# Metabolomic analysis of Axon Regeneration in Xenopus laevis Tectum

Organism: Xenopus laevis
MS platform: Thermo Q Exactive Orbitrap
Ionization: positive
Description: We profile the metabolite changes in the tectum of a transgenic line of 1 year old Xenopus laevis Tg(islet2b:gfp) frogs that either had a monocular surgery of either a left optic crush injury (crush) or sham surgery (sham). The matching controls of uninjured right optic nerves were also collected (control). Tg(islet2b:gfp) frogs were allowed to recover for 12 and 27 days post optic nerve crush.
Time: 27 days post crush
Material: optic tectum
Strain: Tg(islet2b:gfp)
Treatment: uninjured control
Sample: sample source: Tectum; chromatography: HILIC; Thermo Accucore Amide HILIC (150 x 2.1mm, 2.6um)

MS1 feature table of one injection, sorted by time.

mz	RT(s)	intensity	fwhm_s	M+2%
453.1657	120	2.2e5	4	-
410.3461	120	2.2e5	8	-
326.3769	120	2.2e5	4	-
570.4554	120	2.2e5	4	-
348.3248	120	2.1e5	4	-
708.4865	120	2.1e5	9	-
493.3118	120	2.0e5	4	-
132.0029	120	2.0e5	5	-
631.2988	120	1.9e5	4	-
597.3378	120	1.9e5	4	-
553.3117	120	1.9e5	6	-
509.2857	120	1.8e5	5	-
393.2079	120	1.7e5	4	-
440.3566	120	1.7e5	4	-
453.2080	120	1.7e5	4	-
320.2935	120	1.7e5	4	-
641.3639	120	1.7e5	4	-
449.2857	120	1.7e5	5	-
512.4138	120	1.6e5	17	-
173.0779	120	1.6e5	4	-
543.2466	120	1.6e5	3	-
368.4237	120	1.6e5	4	-
542.4243	120	1.5e5	4	-
556.4399	120	1.5e5	4	-
867.5223	120	1.5e5	7	-
342.1005	120	1.5e5	4	-
277.1130	120	1.4e5	4	-
215.1247	120	1.4e5	4	-
527.2726	120	1.4e5	4	-
398.2399	120	1.4e5	5	-
338.2596	120	1.4e5	4	-
659.5809	120	1.4e5	4	-
302.2831	120	1.3e5	4	-
228.2314	120	1.3e5	4	-
473.2629	120	1.3e5	16	-
685.3899	120	1.3e5	4	-
313.1972	120	1.3e5	5	-
374.3403	120	1.3e5	4	-
483.2464	120	1.2e5	4	-
443.3327	120	1.2e5	4	-
272.2937	120	1.2e5	5	-
153.1381	120	1.1e5	4	-
319.2814	120	1.1e5	5	-
283.1741	120	1.1e5	15	-
387.0857	120	1.1e5	4	-
330.3142	120	1.0e5	4	-
946.7736	120	1.0e5	4	-
146.0184	120	1.0e5	5	-
254.2833	120	1.0e5	6	-
312.3614	120	1.0e5	4	-
437.1920	120	9.8e4	4	-
719.3510	120	9.7e4	5	-
301.0740	120	9.6e4	4	-
121.9742	120	9.3e4	4	-
119.1177	120	8.9e4	5	-
600.4657	120	8.8e4	6	-
644.4921	120	8.5e4	5	-
429.3173	120	8.5e4	4	-
316.2372	120	8.4e4	9	-
208.1172	121	4.9e5	7	-
144.9817	121	3.6e5	15	-
146.9799	121	1.7e5	16	-
540.4238	122	1.2e5	16	-
101.0710	123	1.8e5	4	-
468.4394	124	6.4e5	15	-
441.4115	125	3.1e5	15	-
122.0810	127	5.1e5	7	-
106.0863	127	3.6e5	31	-
138.1216	128	4.8e5	48	-
98.0431	128	1.9e5	75	-
440.4082	129	1.1e6	15	-
416.2263	129	2.9e5	9	-
116.0319	129	1.6e5	7	-
252.1432	129	1.4e5	14	-
159.1123	129	1.0e5	12	-
304.2470	131	9.9e4	6	-
195.1221	132	1.2e6	10	-
680.4778	132	1.2e6	5	11
708.5089	132	1.2e6	5	14
268.2108	132	1.0e6	5	-
220.0895	132	1.0e6	4	-
421.3156	132	9.7e5	5	-
430.2419	132	9.6e5	4	-
388.2526	132	9.5e5	16	-
399.2491	132	9.4e5	4	-
179.0631	132	8.7e5	5	18
483.1637	132	7.8e5	4	-
100.0870	132	7.5e5	4	-
173.1068	132	7.4e5	5	-
438.3772	132	7.0e5	4	-
251.1843	132	6.9e5	5	-
532.3823	132	6.8e5	4	-
134.0790	132	6.4e5	4	-
488.3563	132	6.0e5	5	-
394.3512	132	6.0e5	4	-
432.2787	132	5.9e5	12	-
522.3173	132	5.3e5	5	29
299.1201	132	5.2e5	4	-
219.0943	132	5.1e5	4	-
576.4085	132	5.1e5	5	-
